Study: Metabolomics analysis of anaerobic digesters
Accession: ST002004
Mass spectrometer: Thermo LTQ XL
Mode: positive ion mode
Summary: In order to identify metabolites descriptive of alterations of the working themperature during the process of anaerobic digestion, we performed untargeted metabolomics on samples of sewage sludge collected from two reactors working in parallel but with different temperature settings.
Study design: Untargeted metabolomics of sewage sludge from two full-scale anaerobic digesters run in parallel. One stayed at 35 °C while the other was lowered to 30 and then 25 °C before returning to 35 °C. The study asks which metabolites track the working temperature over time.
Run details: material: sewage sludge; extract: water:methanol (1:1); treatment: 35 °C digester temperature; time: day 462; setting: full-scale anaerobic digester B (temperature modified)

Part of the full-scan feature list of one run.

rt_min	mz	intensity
18.74	109.076	8.6e3
18.74	398.002	8.1e3
18.76	288.117	1.8e4
18.76	164.139	1.3e4
18.76	200.020	1.1e4
18.76	479.276	1.1e4
18.76	222.152	8.4e3
18.77	183.047	3.2e4
18.77	370.295	1.0e4
18.79	81.044	1.0e4
18.79	146.095	9.9e3
18.80	146.099	1.1e4
18.82	104.992	2.3e4
18.82	326.068	1.5e4
18.82	118.086	1.4e4
18.83	114.091	1.8e4
18.85	100.112	1.0e4
18.86	60.045	1.1e4
18.86	458.347	9.3e3
18.88	140.001	2.6e5
18.88	325.072	2.0e4
18.89	309.098	1.2e4
18.89	270.093	8.0e3
18.94	278.955	9.7e3
18.95	435.250	1.1e4
18.95	163.132	8.5e3
18.97	286.106	2.7e4
19.00	178.125	2.9e4
19.00	268.103	2.6e4
19.00	158.154	1.0e4
19.00	105.042	9.3e3
19.00	96.921	9.1e3
19.01	268.097	3.1e4
19.01	325.073	2.6e4
19.01	146.095	1.5e4
19.01	463.302	1.5e4
19.03	241.050	1.4e4
19.03	241.528	1.0e4
19.03	77.071	9.8e3
19.04	164.114	6.8e4
19.04	146.093	2.2e4
19.04	98.975	1.3e4
19.06	74.096	2.0e5
19.06	165.115	2.0e4
19.06	164.080	2.0e4
19.06	81.988	1.7e4
19.06	286.098	9.6e3
19.06	286.127	8.3e3
19.07	164.103	3.9e4
19.07	114.091	2.2e4
19.09	120.966	2.0e4
19.09	302.305	9.7e3
19.10	164.120	2.2e4
19.10	158.985	1.2e4
19.12	140.001	2.5e5
19.13	286.122	2.4e4
19.13	200.019	1.1e4
19.16	193.142	1.2e4
19.16	261.131	8.3e3
19.18	96.921	1.3e4
19.18	288.120	1.3e4
19.18	243.287	8.4e3
19.21	124.094	2.0e4
19.22	164.107	1.2e5
19.22	463.302	1.3e4
19.22	398.002	8.5e3
19.25	166.113	2.3e4
19.25	164.092	1.0e4
19.27	105.042	1.2e4
19.28	104.992	1.2e4
19.28	309.098	1.2e4
19.28	112.896	1.1e4
19.28	176.139	1.0e4
19.28	286.098	1.0e4
19.28	83.060	9.6e3
19.30	204.015	1.7e4
19.30	158.985	1.2e4
19.31	164.125	1.3e4
19.33	81.988	2.6e4
19.33	98.975	1.1e4
19.33	164.131	9.4e3
19.34	164.085	9.1e3
19.34	60.057	8.7e3
19.36	74.096	2.1e5
19.36	164.092	1.5e4
19.36	286.129	1.1e4
19.36	59.062	9.3e3
19.36	141.005	8.1e3
19.37	165.116	1.2e4
19.37	289.112	1.1e4
19.37	98.975	1.1e4
19.37	207.158	9.8e3
19.39	164.119	2.1e4
19.39	286.100	9.7e3
19.39	146.095	8.5e3
19.39	206.991	8.5e3
19.40	178.125	3.7e4
19.40	104.107	1.2e4
19.40	81.044	9.7e3
19.40	243.287	8.4e3
19.40	609.176	8.2e3
19.42	104.992	1.5e4
19.42	305.087	1.2e4
19.42	358.368	1.0e4
19.42	479.277	8.9e3
19.43	101.071	3.5e4
19.46	268.098	3.5e4
19.46	164.098	1.6e4
19.48	136.940	3.7e4
19.48	217.049	9.2e3
19.49	309.098	1.2e4
19.49	306.264	1.1e4
19.49	200.996	8.5e3
19.52	166.106	2.6e5
19.54	286.108	2.6e4
19.54	286.099	1.0e4
19.54	158.985	8.6e3
19.55	309.099	1.2e4
19.57	370.295	1.1e4
19.57	104.992	1.0e4
19.57	164.128	8.4e3
19.58	325.073	2.9e4
19.58	120.966	2.1e4
19.58	118.086	1.8e4
19.58	59.061	1.2e4
19.58	324.061	9.3e3
19.58	193.143	8.5e3
19.60	310.092	1.3e4
19.63	286.106	2.3e4
19.63	146.099	1.4e4
19.64	164.139	1.9e4
19.64	289.113	1.6e4
19.66	458.347	1.1e4
19.66	98.975	1.0e4
19.67	105.042	1.2e4
19.67	609.175	8.4e3
19.69	65.019	8.4e3
19.72	398.002	8.2e3
19.73	140.001	1.9e5
19.73	164.080	2.0e4
19.73	243.287	9.3e3
19.73	164.130	8.4e3
19.75	164.140	1.8e4
19.76	146.095	1.2e4
19.78	268.097	2.6e4
19.78	146.094	1.9e4
19.78	164.079	1.7e4
19.79	166.106	2.9e5
19.79	286.120	3.1e4
19.79	146.980	2.4e4
19.79	150.094	1.8e4
19.79	200.027	9.3e3
19.79	200.018	8.0e3
19.81	286.107	3.0e4
19.81	112.895	1.3e4
19.81	196.918	9.7e3
19.81	155.154	9.3e3
19.82	325.073	2.2e4
19.85	286.128	1.2e4
19.85	83.060	8.2e3
19.88	288.117	1.7e4
19.88	146.980	1.2e4
19.88	218.996	9.3e3
19.91	146.093	2.5e4
19.91	286.098	1.3e4
19.91	105.042	1.3e4
19.93	182.031	1.2e4
19.93	130.058	8.3e3
19.94	77.071	1.5e4
19.94	172.152	8.1e3
19.96	98.975	9.6e3
19.97	104.992	1.5e4
19.97	324.061	8.6e3
19.99	112.896	1.2e4
20.00	325.072	3.2e4
20.00	59.059	2.9e4
20.00	268.103	2.0e4
20.00	146.099	1.5e4
20.00	200.019	1.2e4
20.00	267.172	1.1e4
20.03	130.159	3.8e5
20.03	165.107	2.0e4
20.05	120.966	1.8e4
20.05	305.087	1.3e4
20.05	104.992	1.2e4
20.05	241.528	9.0e3
20.06	166.116	1.3e4
20.06	158.986	1.0e4
20.06	414.954	8.9e3
20.08	164.119	2.1e4
20.08	326.067	2.0e4
20.09	158.153	9.3e3
20.11	164.116	3.6e4
20.12	83.060	1.1e4
20.12	165.965	1.0e4
20.14	158.984	8.9e3
20.17	289.113	1.4e4
20.17	105.042	1.1e4
20.18	130.159	3.8e5
20.18	325.073	2.1e4
20.18	98.975	1.0e4
20.20	286.098	9.3e3
20.21	59.062	1.0e4
20.23	114.091	2.2e4
20.24	286.128	1.3e4
20.24	302.305	1.0e4
20.24	218.996	8.5e3
20.24	338.967	8.2e3
20.26	164.105	7.1e4
20.27	268.097	2.6e4
20.27	112.895	1.7e4
20.29	325.073	2.5e4
20.33	256.974	8.2e3
20.35	130.159	3.6e5
20.35	64.015	3.6e5
20.35	164.106	1.0e5
20.35	144.982	3.6e4
20.35	286.107	3.4e4
20.36	326.068	2.3e4
20.36	309.098	1.5e4
20.36	243.287	1.0e4
20.36	358.367	9.6e3
20.38	104.992	1.5e4
20.39	81.987	2.3e4
20.39	268.099	1.4e4
20.39	458.347	1.0e4
20.39	382.028	9.6e3
20.41	414.321	1.3e4
20.42	207.159	1.2e4
20.47	164.124	1.3e4
20.48	81.988	2.2e4
20.48	164.079	2.2e4
20.48	155.154	8.9e3
20.50	268.103	2.2e4
20.50	146.099	1.4e4
20.50	593.201	8.9e3
20.51	286.121	3.2e4
20.51	96.921	1.1e4
20.51	479.276	8.3e3
20.53	166.106	2.6e5
20.54	64.015	3.2e5
20.54	164.140	2.0e4
20.54	114.091	1.3e4
20.54	306.263	1.1e4
20.56	59.059	2.2e4
20.57	325.073	2.2e4
20.59	118.086	2.3e4
20.59	286.099	1.2e4
20.59	267.172	9.8e3
20.60	164.139	1.1e4
20.62	104.992	1.2e4
20.63	130.159	2.8e5
20.63	164.113	9.9e4
20.63	288.117	2.0e4
20.63	164.079	1.4e4
20.65	378.321	8.1e3
20.68	64.015	3.5e5
20.68	77.071	9.6e3
20.69	286.129	1.3e4
20.69	358.367	9.2e3
20.69	81.044	8.6e3
20.71	286.125	1.2e4
20.71	309.099	1.0e4
20.72	164.106	9.0e4
20.72	286.107	2.5e4
20.72	164.140	1.2e4
20.72	124.095	1.1e4
20.75	268.097	3.2e4
20.75	105.042	1.4e4
20.75	204.015	9.5e3
20.75	151.096	9.1e3
20.75	382.028	8.4e3
20.78	64.015	3.4e5
20.78	114.091	1.6e4
20.78	289.113	1.5e4
20.80	164.103	4.3e4
20.80	325.073	2.4e4
20.80	146.094	1.8e4
20.80	391.284	1.1e4
20.81	181.028	1.9e5
20.81	288.120	1.7e4
20.84	158.153	9.2e3
20.86	164.171	2.3e4
20.89	114.091	2.0e4
20.89	204.141	1.9e4
20.90	130.159	3.1e5
20.90	269.098	8.6e3
20.92	146.093	2.7e4
20.92	166.114	1.9e4
20.93	123.091	3.6e5
20.93	149.081	8.2e3
20.93	98.975	8.1e3
20.95	81.988	2.0e4
20.95	96.921	8.9e3
20.96	268.103	2.4e4
20.96	164.087	8.2e3
20.98	74.096	1.5e5
21.01	181.028	1.6e5
21.02	123.091	3.8e5
21.04	88.075	1.2e5
21.04	288.120	1.2e4
21.05	192.141	8.0e4
21.05	237.944	1.4e4
21.07	64.015	3.5e5
21.07	164.106	1.3e5
21.07	286.107	2.5e4
21.07	286.122	2.0e4
21.07	571.220	9.7e3
21.08	166.106	2.9e5
21.08	164.103	3.6e4
21.08	289.112	1.4e4
21.10	309.098	1.2e4
21.11	288.117	2.2e4
21.11	164.079	2.1e4
21.11	414.321	1.3e4
21.11	164.086	9.4e3
21.13	64.015	3.7e5
21.13	130.159	3.3e5
21.14	286.128	1.3e4
21.17	302.305	9.7e3
21.20	74.096	1.4e5
21.20	164.128	9.2e3
21.20	406.202	8.5e3
21.20	593.201	8.3e3
21.22	398.002	1.9e4
21.22	164.140	1.8e4
21.25	158.985	8.2e3
21.28	164.104	3.4e4
21.28	146.099	1.8e4
21.28	261.131	9.6e3
21.28	65.019	8.8e3
21.29	74.096	1.6e5
21.29	305.087	1.8e4
21.29	309.098	1.0e4
21.29	289.113	9.0e3
21.29	83.060	9.0e3
21.31	146.093	2.8e4
21.34	123.091	3.7e5
21.34	286.100	1.1e4
21.34	286.098	9.4e3
21.35	130.159	3.4e5
21.35	118.086	2.9e4
21.35	286.106	2.7e4
21.35	59.060	1.8e4
21.35	164.123	1.4e4
21.38	130.159	3.6e5
21.38	112.895	1.7e4
21.38	268.098	1.6e4
21.38	449.218	9.1e3
21.38	77.004	8.5e3
21.40	325.073	2.7e4
21.40	326.068	1.8e4
21.40	98.975	9.5e3
21.41	164.140	9.2e3
21.43	81.988	2.0e4
21.44	183.047	1.9e4
21.44	164.127	1.0e4
21.46	286.107	2.8e4
21.46	151.096	1.0e4
21.47	114.091	2.7e4
21.49	66.150	9.1e3
21.52	192.141	7.7e4
21.53	181.028	1.4e5
21.53	325.073	2.2e4
21.53	286.127	1.1e4
21.55	64.015	3.4e5
21.55	166.106	2.8e5
21.55	74.096	1.6e5
21.55	242.088	2.6e4
21.55	326.068	2.6e4
21.55	286.125	1.5e4
21.55	286.101	1.2e4
21.55	241.049	9.5e3
21.55	479.276	8.4e3
21.58	146.095	1.5e4
21.59	166.115	1.7e4
21.61	64.015	3.6e5
21.61	60.057	8.9e3
21.61	81.044	8.3e3
21.62	286.106	3.0e4
21.62	166.113	2.8e4
21.62	463.303	1.2e4
21.64	83.060	1.0e4
21.65	268.097	2.8e4
21.65	105.042	1.5e4
21.67	120.966	2.2e4
21.67	166.112	2.1e4
21.67	325.073	2.1e4
21.67	164.140	1.8e4
21.67	130.058	9.5e3
21.67	98.975	8.5e3
21.68	146.093	2.1e4
21.70	268.099	1.7e4
21.70	164.122	1.4e4
21.70	287.121	1.1e4
21.71	104.992	1.2e4
21.73	164.107	1.2e5
21.73	274.274	1.0e4
21.74	64.015	3.4e5
21.74	81.988	2.1e4
